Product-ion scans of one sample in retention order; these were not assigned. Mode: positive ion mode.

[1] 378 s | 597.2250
(121.031, 258);(134.063, 437);(149.101, 211);(151.064, 785);(152.065, 268);(152.075, 516);(177.101, 272);(180.114, 226);(243.216, 237);(257.059, 282);(299.118, 216);(308.117, 279);(366.144, 295);(375.650, 216);(382.175, 416);(385.183, 347);(387.193, 708);(387.209, 640);(388.172, 268);(388.185, 316);(388.201, 483);(388.214, 480);(389.143, 1000);(389.652, 584);(390.149, 363);(412.189, 274);(454.118, 337);(464.177, 610);(465.183, 253);(483.100, 300);(493.720, 263);(495.115, 258);(525.207, 311);(530.025, 332);(536.237, 384);(569.227, 226)

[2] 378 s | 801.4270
(85.027, 19);(104.056, 17);(134.054, 21);(134.059, 45);(150.064, 28);(151.061, 326);(151.072, 99);(152.071, 285);(153.074, 67);(175.114, 51);(177.126, 16);(207.133, 23);(237.148, 45);(247.171, 54);(300.142, 21);(335.237, 19);(339.236, 17);(345.420, 17);(369.190, 28);(387.203, 254);(387.223, 45);(388.209, 25);(388.223, 16);(483.053, 17);(502.333, 29);(519.223, 34);(519.248, 34);(520.258, 26);(570.232, 22);(669.399, 21);(686.382, 21);(698.403, 58);(784.264, 19);(784.424, 58);(785.393, 25);(801.433, 1000)

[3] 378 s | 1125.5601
(127.043, 64);(151.062, 1000);(152.074, 152);(207.145, 84);(237.148, 88);(248.184, 60);(265.181, 186);(283.188, 101);(315.270, 75);(387.204, 109);(387.223, 105);(415.235, 211);(416.246, 67);(577.289, 112);(578.294, 84);(669.366, 93);(670.376, 76);(670.405, 165);(766.390, 73);(802.448, 177);(803.432, 65);(832.447, 72);(833.445, 112);(928.472, 85);(946.440, 80);(963.468, 100);(964.474, 118);(964.509, 134);(965.483, 144);(965.513, 88);(979.861, 107);(992.471, 120);(1077.544, 65);(1093.530, 121);(1111.553, 69);(1113.722, 61)

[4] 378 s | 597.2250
(127.045, 146);(134.062, 278);(151.056, 142);(151.068, 956);(152.068, 204);(152.082, 162);(161.104, 159);(161.132, 195);(249.081, 129);(249.160, 136);(257.061, 463);(261.106, 152);(308.117, 316);(323.085, 228);(327.238, 149);(333.050, 142);(336.105, 126);(349.031, 136);(362.033, 185);(366.133, 165);(384.215, 156);(385.182, 142);(387.205, 1000);(388.195, 170);(388.211, 744);(389.144, 973);(390.118, 165);(390.152, 238);(396.165, 136);(435.207, 129);(447.707, 255);(483.109, 182);(484.114, 152);(495.105, 222);(543.180, 202);(557.314, 185)

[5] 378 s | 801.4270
(133.054, 18);(134.061, 87);(145.101, 18);(151.062, 314);(151.071, 102);(152.071, 315);(153.073, 22);(201.135, 24);(207.131, 20);(207.141, 30);(207.152, 26);(208.149, 26);(219.140, 18);(220.151, 18);(247.169, 39);(247.181, 20);(267.166, 19);(278.159, 19);(325.115, 21);(387.201, 181);(387.220, 80);(388.198, 37);(388.213, 38);(388.226, 25);(389.207, 18);(429.210, 21);(460.292, 18);(483.316, 17);(500.053, 29);(501.330, 19);(546.119, 20);(667.231, 26);(783.424, 28);(783.447, 18);(790.611, 18);(801.430, 1000)

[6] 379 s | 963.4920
(134.068, 13);(151.064, 179);(152.072, 66);(152.081, 22);(153.072, 12);(172.132, 13);(180.126, 23);(190.135, 13);(191.151, 15);(205.064, 11);(205.172, 14);(219.139, 14);(237.151, 17);(247.172, 22);(265.190, 27);(283.187, 13);(296.196, 14);(379.207, 11);(387.193, 26);(387.212, 60);(388.217, 17);(415.239, 35);(549.255, 53);(669.401, 20);(669.818, 15);(670.395, 58);(680.388, 17);(718.271, 15);(802.427, 60);(830.426, 12);(831.432, 18);(908.088, 12);(915.456, 19);(928.466, 20);(945.464, 13);(963.485, 1000)

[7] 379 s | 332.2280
(123.118, 64);(302.248, 1000);(303.252, 256);(315.253, 61)

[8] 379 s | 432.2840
(112.112, 425);(113.119, 337);(135.049, 231);(139.116, 531);(159.118, 1000);(161.129, 388);(173.134, 252);(178.163, 362);(207.126, 319);(207.142, 281);(221.131, 412);(227.179, 429);(245.191, 469);(253.197, 337);(257.116, 237);(265.100, 256);(265.115, 219);(272.213, 256);(273.189, 331);(292.173, 737);(295.173, 337);(332.218, 225);(332.238, 219);(333.209, 272);(337.307, 237);(341.171, 244);(350.226, 246);(350.237, 897);(371.111, 294);(387.252, 337);(391.167, 572);(397.279, 312);(414.313, 241);(415.198, 262);(415.295, 325);(420.118, 344)

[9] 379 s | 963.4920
(151.063, 150);(152.063, 27);(152.071, 46);(152.082, 25);(153.075, 27);(208.145, 41);(247.173, 29);(265.178, 35);(283.170, 14);(283.192, 52);(341.205, 18);(372.225, 15);(387.201, 56);(387.214, 31);(388.206, 25);(397.221, 16);(474.206, 18);(483.335, 17);(549.252, 16);(670.377, 15);(670.394, 19);(671.411, 17);(784.476, 28);(789.980, 13);(801.428, 24);(802.418, 29);(802.449, 21);(803.428, 33);(831.432, 16);(832.454, 55);(874.768, 14);(883.372, 16);(914.438, 29);(927.464, 39);(946.478, 24);(963.481, 1000)

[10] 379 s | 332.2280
(115.064, 53);(133.073, 55);(175.160, 59);(238.161, 46);(302.249, 1000);(303.249, 193);(314.251, 41);(332.226, 119)

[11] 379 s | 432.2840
(84.879, 181);(94.075, 192);(112.113, 791);(133.057, 192);(139.115, 181);(147.116, 192);(148.043, 232);(149.019, 203);(159.120, 1000);(159.129, 260);(161.131, 690);(161.139, 434);(207.136, 273);(207.199, 186);(216.156, 446);(230.132, 294);(245.158, 220);(247.216, 249);(257.117, 315);(264.080, 356);(267.166, 186);(272.065, 186);(272.220, 226);(273.226, 186);(275.205, 401);(286.217, 452);(288.227, 203);(293.217, 198);(296.072, 203);(303.690, 339);(332.237, 299);(350.233, 655);(350.242, 236);(389.202, 265);(391.181, 786);(415.213, 232)

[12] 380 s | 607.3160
(145.100, 215);(151.057, 153);(152.070, 157);(159.118, 170);(161.096, 163);(163.114, 316);(171.127, 206);(175.144, 315);(175.151, 457);(178.129, 232);(182.058, 173);(187.149, 676);(201.142, 173);(205.161, 1000);(206.172, 196);(223.168, 359);(223.178, 228);(228.234, 147);(229.128, 157);(245.155, 183);(369.173, 328);(370.165, 209);(389.212, 160);(449.317, 180);(457.321, 235);(467.323, 163);(479.242, 242);(485.323, 293);(485.340, 836);(486.335, 140);(542.196, 228);(566.264, 147);(571.342, 242);(573.243, 378);(589.349, 271);(590.166, 147)

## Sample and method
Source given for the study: cover crops
Preparation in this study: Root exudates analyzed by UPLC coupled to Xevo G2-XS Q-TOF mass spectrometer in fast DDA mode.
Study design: Root exudates of about 19 cover crop species were profiled by untapped LC-MS/MS in data-dependent acquisition mode. Each species has about three replicates, alongside pooled QC and blank samples. The design supports comparing exudate profiles between species.
Material: root exudate
Data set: CoverCrop RootExudates LCMS/MS DDA
Tags: cover crops
Repository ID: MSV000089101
